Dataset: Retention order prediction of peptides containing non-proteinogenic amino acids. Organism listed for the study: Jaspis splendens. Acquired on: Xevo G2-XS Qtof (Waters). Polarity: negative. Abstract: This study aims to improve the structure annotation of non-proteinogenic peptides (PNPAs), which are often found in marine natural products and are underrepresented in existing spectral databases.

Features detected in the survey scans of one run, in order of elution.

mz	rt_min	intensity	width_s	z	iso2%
518.893	0.72	3.2e2	1	-	-
587.930	0.72	2.8e2	1	-	-
1044.831	0.72	5.4e2	1	-	-
703.893	0.72	4.1e2	1	-	-
1416.744	0.72	3.6e2	2	1	-
380.909	0.72	3.3e2	1	-	-
358.946	0.72	3.2e2	1	-	-
1076.808	0.72	2.4e2	1	-	-
265.932	0.72	5.8e2	1	-	-
733.875	0.72	5.5e2	1	-	-
246.961	0.72	4.8e2	1	-	-
961.831	0.72	3.9e2	1	-	-
816.865	0.72	2.6e2	1	-	-
402.912	0.72	2.6e2	1	-	-
288.936	0.72	2.5e2	1	-	-
426.913	0.72	4.7e2	2	-	-
391.944	0.72	4.2e2	1	-	-
956.835	0.72	4.0e2	0	-	-
930.861	0.72	3.6e2	2	-	-
1304.817	0.72	3.4e2	1	-	-
491.894	0.72	3.2e2	1	-	-
130.989	0.73	4.6e2	1	-	-
492.893	0.73	3.8e2	1	-	-
541.912	0.73	3.2e2	1	-	-
1160.804	0.73	2.7e2	1	-	-
426.935	0.73	5.6e2	1	-	-
1073.836	0.73	5.4e2	1	-	-
427.919	0.73	3.5e2	2	-	-
617.931	0.73	3.1e2	1	-	-
130.980	0.73	2.8e2	1	-	-
541.903	0.73	5.2e2	1	-	-
796.869	0.73	4.6e2	0	1	-
1001.837	0.73	2.7e2	1	-	-
148.955	0.73	2.7e2	1	-	-
683.894	0.73	6.2e2	1	-	-
569.911	0.73	6.0e2	1	-	-
542.907	0.73	5.7e2	1	-	-
912.861	0.73	5.2e2	1	-	-
455.941	0.73	2.9e2	1	-	-
245.965	0.73	5.8e2	1	-	-
265.926	0.73	5.0e2	1	-	-
799.874	0.73	4.8e2	1	1	-
148.951	0.73	4.6e2	1	-	-
656.893	0.73	3.1e2	1	-	-
1025.832	0.73	2.4e2	1	-	-
540.917	0.74	6.4e2	1	-	-
382.922	0.74	5.0e2	1	-	-
494.915	0.74	4.3e2	1	-	-
798.867	0.74	4.1e2	1	-	-
639.895	0.74	2.9e2	1	-	-
360.946	0.74	2.9e2	0	-	-
245.961	0.74	2.9e2	1	-	-
819.872	0.74	3.5e2	0	-	-
610.903	0.74	2.7e2	1	-	-
1002.854	0.74	2.6e2	1	-	-
751.878	0.74	5.1e2	1	-	-
382.934	0.74	3.5e2	1	-	-
750.897	0.74	2.9e2	1	-	-
245.974	0.74	2.6e2	1	-	-
1046.819	0.74	2.4e2	1	-	-
380.924	0.74	6.1e2	1	-	-
342.941	0.74	5.7e2	1	-	-
954.852	0.74	5.1e2	1	-	-
457.929	0.74	3.9e2	1	-	-
841.862	0.74	2.5e2	1	-	-
145.931	0.74	2.4e2	1	-	-
593.904	0.74	5.4e2	1	-	-
772.879	0.74	5.3e2	1	-	-
569.900	0.74	4.5e2	1	-	-
796.870	0.74	4.2e2	1	-	-
908.839	0.74	3.7e2	1	1	-
773.865	0.74	2.6e2	1	-	-
411.931	0.75	5.9e2	1	-	-
682.869	0.75	3.8e2	1	-	-
978.832	0.75	3.8e2	1	-	-
343.943	0.75	2.7e2	1	-	-
636.891	0.75	6.3e2	1	-	-
1045.827	0.75	3.4e2	1	-	-
1044.816	0.75	3.1e2	1	-	-
412.935	0.75	2.8e2	1	-	-
1022.803	0.75	2.4e2	1	-	-
930.846	0.75	6.5e2	1	-	-
749.870	0.75	4.9e2	1	-	-
998.841	0.75	3.9e2	1	-	-
91.002	0.75	2.6e2	2	-	-
545.899	0.75	5.6e2	1	-	-
1067.825	0.75	4.9e2	1	-	-
930.827	0.75	4.4e2	1	-	-
750.871	0.75	4.4e2	1	-	-
794.852	0.75	4.2e2	1	-	-
864.857	0.75	3.7e2	1	-	-
1224.767	0.75	2.4e2	1	-	-
952.831	0.75	4.9e2	1	-	-
726.873	0.75	4.4e2	1	-	-
1066.815	0.75	3.8e2	1	-	-
1021.827	0.75	3.7e2	1	-	-
840.846	0.75	3.3e2	1	-	-
1134.789	0.75	3.0e2	1	-	-
977.824	0.75	2.8e2	1	-	-
772.867	0.76	6.0e2	2	-	-
1100.812	0.76	3.8e2	1	-	-
1156.807	0.76	3.8e2	2	-	-
886.855	0.76	3.6e2	1	-	-
1360.776	0.76	2.5e2	1	-	-
1090.811	0.76	2.6e2	2	-	-
1020.823	0.76	6.2e2	1	-	-
604.868	0.76	5.1e2	1	-	-
1112.807	0.76	4.9e2	1	-	-
818.868	0.76	4.5e2	2	-	-
999.821	0.76	4.3e2	1	-	-
885.836	0.76	4.3e2	1	-	-
1077.324	0.76	3.0e2	1	-	-
952.845	0.76	4.6e2	1	-	-
1066.801	0.76	3.9e2	1	-	-
604.884	0.76	3.5e2	1	-	-
718.850	0.76	3.5e2	1	-	-
1076.802	0.76	5.6e2	1	-	-
1088.823	0.76	5.3e2	1	-	-
703.870	0.76	5.0e2	1	-	-
1246.787	0.76	4.9e2	2	-	-
1054.820	0.76	4.8e2	1	-	-
431.924	0.76	4.4e2	2	-	-
985.855	0.76	4.3e2	1	-	-
1099.806	0.76	3.8e2	1	-	-
975.336	0.76	3.7e2	1	2	-
1202.777	0.76	3.6e2	1	-	-
725.872	0.76	3.6e2	1	-	-
582.880	0.76	3.3e2	1	-	-
1179.297	0.76	2.4e2	1	2	-
235.927	0.76	6.0e2	1	-	-
1122.318	0.76	4.6e2	2	-	-
500.929	0.76	4.4e2	1	-	-
786.840	0.76	3.7e2	1	-	-
1333.741	0.76	2.8e2	3	-	-
1178.801	0.77	6.3e2	1	-	-
1008.825	0.77	4.1e2	1	-	-
1247.773	0.77	3.9e2	1	-	-
1382.747	0.77	3.7e2	1	-	-
907.835	0.77	3.5e2	1	-	-
1450.729	0.77	3.0e2	1	-	-
454.930	0.77	3.0e2	1	-	-
1495.742	0.77	2.9e2	0	-	-
1336.761	0.77	5.8e2	0	1	-
876.840	0.77	5.8e2	1	-	-
1299.776	0.77	4.3e2	1	1	-
976.838	0.77	4.1e2	1	-	-
990.819	0.77	3.1e2	1	-	-
1167.812	0.77	2.8e2	1	-	-
1110.814	0.77	5.7e2	2	1	-
1155.800	0.77	5.6e2	1	-	-
951.845	0.77	5.5e2	1	2	-
771.878	0.77	5.3e2	1	-	-
1106.810	0.77	5.3e2	1	-	-
793.873	0.77	5.2e2	1	1	-
1088.802	0.77	5.0e2	2	-	-
1166.787	0.77	4.7e2	1	-	-
849.858	0.77	4.1e2	1	-	-
1095.786	0.77	4.0e2	1	-	-
1325.761	0.77	3.5e2	2	-	-
1427.755	0.77	3.5e2	1	-	-
993.817	0.77	3.3e2	2	1	-
1145.290	0.77	2.6e2	1	-	-
1359.763	0.77	5.5e2	1	-	-
1020.317	0.77	4.1e2	1	2	-
1129.812	0.77	4.0e2	1	-	-
1518.722	0.77	3.6e2	1	-	-
1461.735	0.77	3.4e2	1	-	-
1258.761	0.77	2.5e2	1	-	-
986.802	0.77	2.5e2	1	-	-
703.881	0.77	5.1e2	1	-	-
650.872	0.77	4.7e2	1	-	-
1095.805	0.77	4.4e2	1	-	-
522.904	0.77	2.7e2	1	-	-
951.827	0.78	5.0e2	3	2	-
1258.294	0.78	4.5e2	1	-	-
1054.321	0.78	3.9e2	1	-	-
772.882	0.78	3.9e2	1	-	-
1292.761	0.78	3.8e2	2	-	-
1197.789	0.78	3.7e2	1	-	-
1556.733	0.78	3.7e2	1	-	-
1088.320	0.78	3.3e2	2	-	-
945.817	0.78	2.8e2	1	-	-
1402.751	0.78	2.6e2	1	-	-
1234.772	0.78	5.4e2	1	-	-
929.339	0.78	4.3e2	1	-	-
318.956	0.78	4.3e2	1	-	-
1027.808	0.78	4.1e2	1	-	-
1122.296	0.78	3.7e2	1	-	-
1190.306	0.78	3.6e2	1	-	-
1269.770	0.78	3.6e2	1	-	-
1232.760	0.78	3.1e2	1	-	-
959.831	0.78	2.9e2	1	-	-
809.834	0.78	2.7e2	1	-	-
1574.744	0.78	2.4e2	1	-	-
1223.799	0.78	6.1e2	1	-	-
1121.804	0.78	5.7e2	2	-	-
1337.762	0.78	4.9e2	2	-	-
400.911	0.78	3.8e2	1	-	-
986.319	0.78	3.1e2	1	-	-
861.356	0.78	5.8e2	2	-	-
